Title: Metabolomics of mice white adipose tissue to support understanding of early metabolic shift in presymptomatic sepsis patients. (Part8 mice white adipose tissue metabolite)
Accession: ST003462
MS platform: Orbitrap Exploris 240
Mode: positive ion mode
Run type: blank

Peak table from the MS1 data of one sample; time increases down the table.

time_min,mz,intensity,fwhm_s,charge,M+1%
7.22,102.128,9.3e4,70,-,-
7.22,290.160,8.3e4,4,-,-
7.22,190.077,7.1e4,5,-,-
7.22,129.091,7.0e4,3,-,-
7.23,233.115,3.6e5,3,-,-
7.23,665.419,3.0e5,3,2,60
7.23,145.101,2.3e5,3,-,-
7.23,257.137,1.2e5,5,-,-
7.23,180.102,1.0e5,5,-,-
7.23,128.071,8.4e4,5,-,-
7.23,237.110,7.7e4,9,-,-
7.24,687.433,2.7e5,3,2,50
7.24,235.154,2.3e5,5,-,-
7.24,464.300,1.9e5,3,-,-
7.24,131.107,1.9e5,4,-,-
7.24,99.080,1.5e5,9,-,-
7.24,295.211,9.8e4,3,-,-
7.24,233.175,8.8e4,4,-,-
7.24,279.102,7.5e4,14,-,-
7.25,101.060,4.2e5,5,-,-
7.25,98.984,3.8e5,3,-,-
7.25,709.446,2.5e5,4,-,-
7.25,198.149,1.2e5,6,-,-
7.25,163.112,1.1e5,5,-,-
7.25,295.152,9.2e4,5,-,-
7.25,327.008,7.5e4,16,-,-
7.26,488.158,2.9e5,3,-,-
7.26,837.029,2.8e5,3,-,-
7.26,493.650,2.6e5,3,-,-
7.26,792.871,2.1e5,5,-,-
7.26,259.118,1.7e5,3,-,-
7.27,201.089,4.3e5,3,-,-
7.27,133.065,4.2e5,3,-,-
7.27,793.029,3.6e5,3,-,-
7.27,753.474,3.4e5,3,-,-
7.27,886.207,3.1e5,5,-,-
7.27,181.071,2.8e5,3,-,-
7.27,836.807,2.6e5,5,3,110
7.27,193.122,2.6e5,5,-,-
7.27,753.379,2.4e5,5,-,-
7.27,163.060,2.2e5,3,-,-
7.27,886.262,2.1e5,3,-,-
7.27,792.765,2.0e5,3,-,-
7.27,87.080,1.5e5,31,-,-
7.28,93.070,4.9e5,3,-,-
7.28,171.102,4.2e5,4,-,-
7.28,183.102,4.0e5,13,-,-
7.28,792.923,3.9e5,3,-,-
7.28,792.819,3.3e5,5,-,-
7.28,792.974,3.2e5,3,-,-
7.28,142.123,2.7e5,3,-,-
7.28,217.143,2.7e5,3,-,-
7.28,191.104,2.3e5,3,-,-
7.28,753.577,2.0e5,4,-,-
7.28,836.863,2.0e5,4,-,-
7.30,753.327,2.2e5,5,-,-
7.30,165.127,1.3e5,6,-,-
7.31,200.107,2.2e5,3,-,-
7.31,243.123,1.9e5,3,-,-
7.31,322.915,1.6e5,35,-,-
7.31,793.343,1.4e5,7,-,-
7.32,195.138,4.1e5,7,-,-
7.32,767.405,1.5e5,5,-,-
7.33,173.117,4.3e5,6,-,-
7.33,819.383,3.7e5,9,-,-
7.33,154.123,3.2e5,6,-,-
7.33,187.133,2.5e5,4,-,-
7.36,163.039,3.7e5,3,-,-
7.37,87.044,2.6e5,7,-,-
7.37,228.150,2.5e5,3,-,-
7.37,119.959,1.5e5,10,-,-
7.38,227.212,4.9e5,3,-,-
7.38,240.157,3.0e5,3,-,-
7.38,84.960,2.1e5,127,-,-
7.40,341.244,4.8e5,3,-,-
7.40,85.065,4.8e5,4,-,-
7.40,133.086,3.6e5,3,-,-
7.40,215.164,2.8e5,3,-,-
7.40,229.142,2.1e5,6,-,-
7.41,187.073,4.9e5,3,-,-
7.41,334.178,4.5e5,3,-,-
7.41,147.080,3.4e5,3,-,-
7.42,187.133,3.0e5,3,-,-
7.42,284.961,2.9e5,3,-,-
7.42,165.091,2.5e5,13,-,-
7.43,136.022,2.1e5,7,-,-
7.44,277.128,4.5e5,3,-,-
7.44,88.022,2.1e5,3,-,-
7.45,219.138,3.4e5,4,-,-
7.45,115.075,1.3e5,5,-,-
7.46,141.091,2.1e5,9,-,-
7.47,117.091,1.3e5,5,-,-
7.48,155.143,3.8e5,4,-,-
7.48,331.209,2.4e5,3,-,-
7.48,125.096,1.6e5,20,-,-
7.48,326.254,1.6e5,3,-,-
7.48,143.107,1.2e5,5,-,-
7.49,199.133,1.4e5,4,-,-
7.49,193.123,1.3e5,5,-,-
7.51,167.107,4.7e5,17,-,-
7.51,225.111,1.4e5,6,-,-
7.53,293.196,4.7e5,5,-,-
7.53,240.207,3.5e5,3,-,-
7.53,269.138,1.9e5,3,-,-
7.54,237.110,1.6e5,3,-,-
7.55,88.021,4.3e5,3,-,-
7.55,215.128,2.0e5,3,-,-
7.56,249.112,4.0e5,5,-,-
7.56,230.175,3.3e5,3,-,-
7.56,552.338,3.1e5,3,-,-
7.56,185.154,1.5e5,3,-,-
7.57,209.117,2.0e5,4,-,-
7.58,392.233,5.0e5,3,-,-
7.58,640.390,4.9e5,2,-,-
7.58,205.122,1.9e5,3,-,-
7.58,221.154,1.7e5,11,-,-
7.59,179.143,2.8e5,12,-,-
7.59,215.164,2.6e5,10,-,-
7.59,161.132,1.9e5,8,-,-
7.59,226.141,1.5e5,19,-,-
7.59,226.952,1.4e5,9,-,-
7.61,344.228,1.2e5,13,-,-
7.62,772.470,2.8e5,4,1,52
7.62,99.044,2.6e5,7,-,-
7.63,217.143,3.2e5,3,-,-
7.63,225.110,2.7e5,3,-,-
7.63,354.285,1.7e5,19,-,-
7.63,243.159,1.5e5,4,-,-
7.63,153.091,1.4e5,9,-,-
7.64,253.142,1.7e5,15,-,-
7.64,378.813,1.3e5,5,-,-
7.64,136.022,1.2e5,7,-,-
7.65,193.120,1.9e5,3,-,-
7.66,201.149,4.3e5,8,-,-
7.66,593.370,2.9e5,3,-,-
7.66,229.143,2.2e5,5,-,-
7.66,388.254,1.3e5,6,-,-
7.66,174.128,1.3e5,6,-,-
7.66,83.060,1.1e5,5,-,-
7.67,187.133,4.9e5,3,-,-
7.67,205.122,4.8e5,5,-,-
7.67,209.115,3.8e5,3,-,-
7.67,137.096,3.1e5,4,-,-
7.67,271.190,2.5e5,7,-,-
7.67,311.183,1.9e5,6,-,-
7.68,238.180,3.5e5,3,-,-
7.68,256.191,2.9e5,5,-,-
7.68,536.406,2.1e5,4,-,-
7.68,240.196,1.9e5,5,-,-
7.68,245.100,1.6e5,18,-,-
7.68,263.889,1.3e5,9,-,-
7.69,261.110,4.7e5,3,-,-
7.69,153.127,2.4e5,5,-,-
7.69,436.254,2.3e5,3,-,-
7.69,231.159,1.8e5,6,-,-
7.69,105.033,1.7e5,3,-,-
7.69,392.228,1.5e5,3,-,-
7.69,389.251,1.5e5,3,-,-
7.69,223.118,1.2e5,16,-,-
7.70,117.091,2.5e5,5,-,-
7.70,185.154,1.5e5,7,-,-
7.70,267.925,1.5e5,11,-,-
7.70,116.107,1.3e5,9,-,-
7.72,281.173,2.4e5,4,-,-
7.72,200.201,1.6e5,7,-,-
7.72,278.888,1.5e5,18,-,-
7.72,275.222,1.4e5,9,-,-
7.73,200.165,4.9e5,3,-,-
7.73,267.195,4.8e5,3,-,-
7.73,198.185,3.8e5,5,-,-
7.73,221.117,3.4e5,7,-,-
7.73,273.110,3.0e5,7,-,-
7.73,365.303,1.7e5,7,-,-
7.73,308.900,1.5e5,19,-,-
7.74,353.266,1.9e5,14,-,-
7.75,199.180,4.8e5,4,-,-
7.76,223.096,4.4e5,3,-,-
7.76,97.101,4.1e5,4,-,-
7.76,246.222,3.7e5,4,-,-
7.76,133.101,3.4e5,4,-,-
7.76,139.112,2.9e5,6,-,-
7.76,115.075,2.8e5,5,-,-
7.76,97.065,2.1e5,30,-,-
7.77,203.086,3.4e5,16,-,-
7.77,90.977,3.3e5,91,-,-
7.77,210.185,3.3e5,3,-,-
7.77,129.091,2.9e5,3,-,-
7.77,111.080,2.0e5,12,-,-
7.77,99.080,1.9e5,14,-,-
7.77,251.164,1.7e5,24,-,-
7.78,658.287,3.9e5,3,-,-
7.78,127.112,3.1e5,3,-,-
7.78,123.080,2.6e5,61,-,-
7.78,243.159,2.3e5,6,-,-
7.78,272.186,2.3e5,3,-,-
7.79,255.158,4.9e5,7,-,-
7.79,617.356,4.1e5,3,-,-
7.79,255.195,2.7e5,5,-,-
7.79,149.060,2.6e5,6,-,-
7.79,450.825,1.9e5,76,-,-
